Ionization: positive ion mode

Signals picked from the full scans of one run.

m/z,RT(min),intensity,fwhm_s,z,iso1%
486.034,1.00,1.6e1,7,-,-
501.037,1.01,3.4e1,4,-,-
314.972,1.01,2.2e1,4,-,-
463.067,1.01,3.3e1,5,-,-
314.978,1.01,2.5e1,4,-,-
836.111,1.01,2.4e1,4,-,-
843.153,1.01,1.7e1,5,-,-
322.969,1.01,1.3e1,4,-,-
230.993,1.02,3.0e1,6,-,-
509.022,1.03,2.4e1,4,-,-
565.062,1.03,2.1e1,3,-,-
265.021,1.04,3.5e1,5,-,-
585.100,1.04,1.7e1,3,-,-
623.054,1.05,3.3e1,6,-,-
120.064,1.05,1.3e1,6,-,-
106.047,1.05,1.1e1,4,-,-
244.991,1.06,3.3e1,8,-,-
134.043,1.06,3.1e1,6,-,-
489.185,1.06,2.6e1,2,-,-
368.004,1.06,1.9e1,5,-,-
113.023,1.06,1.8e1,7,-,-
324.011,1.06,1.7e1,5,-,-
603.086,1.06,1.7e1,4,-,-
304.144,1.06,1.2e1,4,-,-
455.094,1.07,1.8e1,6,-,-
275.988,1.07,4.5e1,6,-,-
280.949,1.07,3.3e1,7,-,-
433.003,1.07,1.8e1,4,-,-
105.113,1.07,1.7e1,3,-,-
592.993,1.07,9.1e0,4,-,-
307.080,1.09,1.5e1,4,-,-
102.096,1.10,1.3e1,5,-,-
169.013,1.11,5.3e1,6,-,-
143.032,1.11,2.6e1,9,-,-
369.016,1.11,1.2e1,4,-,-
247.041,1.12,3.5e1,4,-,-
227.010,1.12,1.2e1,3,-,-
205.946,1.13,2.1e1,7,-,-
322.972,1.14,3.8e1,4,-,-
321.962,1.14,3.6e1,6,-,-
147.073,1.14,3.2e1,3,-,-
138.054,1.14,2.1e1,8,-,-
143.964,1.14,9.3e0,6,-,-
333.959,1.15,1.5e1,6,-,-
210.937,1.15,1.3e1,5,-,-
105.111,1.16,1.1e1,6,-,-
157.013,1.17,3.2e1,8,-,-
334.971,1.17,1.6e1,5,-,-
394.983,1.17,1.5e1,10,-,-
543.134,1.18,4.7e1,4,-,-
433.013,1.18,1.3e1,3,-,-
116.071,1.18,1.2e1,5,-,-
115.040,1.18,2.3e1,12,-,-
189.037,1.18,2.1e1,6,-,-
405.983,1.19,1.3e1,5,-,-
113.964,1.20,1.7e1,8,-,-
147.075,1.21,3.5e1,4,-,-
363.003,1.21,3.2e1,5,-,-
261.047,1.21,2.2e1,2,-,-
489.185,1.21,1.2e1,6,-,-
325.044,1.22,4.7e1,4,-,-
141.957,1.22,3.5e1,3,-,-
275.991,1.22,3.2e1,6,-,-
264.006,1.23,2.0e1,5,-,-
130.965,1.23,1.5e1,4,-,-
576.096,1.23,1.0e1,4,-,-
147.073,1.23,3.3e1,5,-,-
155.000,1.24,1.0e1,3,-,-
396.032,1.25,4.8e1,4,-,-
157.011,1.25,2.7e1,2,-,-
543.040,1.28,1.7e1,4,-,-
278.103,1.29,1.7e1,3,-,-
158.960,1.29,1.4e1,4,-,-
127.037,1.29,2.3e1,12,-,-
115.039,1.32,3.1e1,6,-,-
101.021,1.32,1.9e1,7,-,-
547.007,1.32,1.1e1,4,-,-
386.024,1.33,3.7e1,3,-,-
405.991,1.33,1.6e1,6,-,-
175.115,1.34,1.6e1,4,-,-
279.037,1.34,1.4e1,3,-,-
124.039,1.34,3.4e1,2,-,-
451.045,1.35,3.2e1,3,-,-
203.050,1.35,1.4e1,4,-,-
128.950,1.36,2.1e1,6,-,-
261.054,1.37,2.0e1,4,-,-
147.075,1.37,1.7e1,4,-,-
141.960,1.38,4.5e1,13,-,-
544.076,1.39,1.3e1,4,-,-
373.962,1.40,1.1e1,6,-,-
128.954,1.40,1.3e1,7,-,-
383.084,1.41,1.5e1,5,-,-
191.018,1.41,1.2e1,7,-,-
215.020,1.41,1.1e1,5,-,-
286.967,1.41,1.0e1,8,-,-
419.960,1.42,4.2e1,6,-,-
152.058,1.42,2.0e1,5,-,-
113.967,1.42,2.0e1,4,-,-
123.055,1.42,1.2e1,4,-,-
431.960,1.43,2.0e1,6,-,-
405.984,1.44,2.6e1,2,-,-
435.948,1.44,2.3e1,3,-,-
322.078,1.44,1.0e1,5,-,-
230.990,1.45,3.0e1,7,-,-
314.975,1.45,1.6e1,5,-,-
118.090,1.45,9.1e0,4,-,-
141.957,1.46,3.5e1,3,-,-
113.963,1.46,2.5e1,5,-,-
329.934,1.46,1.8e1,6,-,-
111.006,1.47,3.3e1,5,-,-
440.000,1.47,2.5e1,3,-,-
228.043,1.47,1.4e1,4,-,-
426.010,1.47,1.4e1,5,-,-
256.128,1.47,9.1e0,5,-,-
141.015,1.48,4.8e1,4,-,-
320.141,1.48,1.6e1,6,-,-
102.052,1.49,1.4e1,3,-,-
427.011,1.49,1.0e1,4,-,-
123.005,1.50,1.7e1,7,-,-
431.048,1.50,1.0e1,4,-,-
141.018,1.51,5.4e1,3,-,-
405.977,1.51,4.9e1,6,-,-
227.011,1.51,4.5e1,3,-,-
187.023,1.51,3.1e1,3,-,-
485.017,1.51,1.9e1,5,-,-
382.078,1.51,9.4e0,5,-,-
125.023,1.51,5.7e1,6,-,-
111.008,1.51,5.4e1,3,-,-
433.973,1.51,1.5e1,4,-,-
589.058,1.54,2.3e1,4,-,-
683.911,1.54,1.7e1,4,-,-
185.006,1.54,1.2e1,3,-,-
147.026,1.55,4.4e1,6,-,-
409.016,1.55,3.1e1,7,-,-
435.976,1.55,3.0e1,4,-,-
348.070,1.55,2.7e1,4,-,-
682.926,1.55,2.6e1,4,-,-
140.007,1.55,2.5e1,6,-,-
102.088,1.55,1.9e1,7,-,-
588.060,1.55,1.9e1,4,-,-
175.025,1.56,3.8e1,7,-,-
391.984,1.56,2.9e1,5,-,-
215.012,1.56,4.2e1,6,-,-
263.960,1.56,3.7e1,8,-,-
291.956,1.56,2.5e1,8,-,-
187.106,1.56,1.6e1,6,-,-
189.031,1.57,1.5e1,5,-,-
102.090,1.58,2.5e1,19,-,-
289.978,1.58,1.7e1,6,-,-
104.105,1.61,2.1e1,8,-,-
113.963,1.62,3.0e1,4,-,-
130.969,1.62,2.0e1,3,-,-
104.109,1.62,2.0e1,5,-,-
150.060,1.62,1.2e1,2,-,-
229.151,1.63,3.7e1,5,-,-
127.035,1.66,1.1e1,4,-,-
135.946,1.66,9.6e0,4,-,-
337.593,1.67,3.3e1,8,-,-
673.180,1.67,2.5e1,4,-,-
130.965,1.67,1.6e1,6,-,-
348.069,1.68,3.6e1,5,-,-
228.965,1.68,3.6e1,6,-,-
261.051,1.69,1.1e1,5,-,-
203.055,1.70,9.1e0,4,-,-
111.004,1.71,9.1e0,6,-,-
102.089,1.75,1.7e1,7,-,-
292.139,1.76,1.4e1,4,-,-
152.065,1.77,1.8e1,3,-,-
130.968,1.78,2.0e1,8,-,-
102.092,1.78,2.0e1,4,-,-
260.982,1.78,1.0e1,4,-,-
121.066,1.78,4.3e1,5,-,-
124.047,1.78,3.7e1,5,-,-
143.958,1.78,1.9e1,17,-,-
673.156,1.78,1.1e1,5,-,-
121.062,1.79,3.7e1,6,-,-
257.564,1.79,1.7e1,5,-,-
696.072,1.80,5.7e1,5,-,-
313.570,1.80,3.7e1,2,-,-
308.093,1.80,3.6e1,3,-,-
538.123,1.80,3.4e1,9,-,-
556.126,1.80,2.6e1,3,-,-
278.564,1.80,2.0e1,5,-,-
155.001,1.80,2.0e1,8,-,-
172.055,1.80,1.1e1,5,-,-
129.012,1.80,1.1e1,5,-,-
385.086,1.81,3.9e1,5,-,-
349.050,1.81,1.8e1,4,-,-
158.960,1.82,3.8e1,16,-,-
169.005,1.82,1.3e1,4,-,-
343.997,1.82,1.0e1,5,-,-
334.133,1.83,1.3e1,3,-,-
229.155,1.85,5.6e1,11,-,-
128.952,1.85,2.3e1,6,-,-
130.051,1.88,5.7e1,3,-,-
241.154,1.88,5.5e1,7,-,-
119.048,1.88,5.2e1,4,-,-
298.565,1.88,3.7e1,4,-,-
137.080,1.88,3.4e1,3,-,-
524.191,1.88,3.0e1,2,-,-
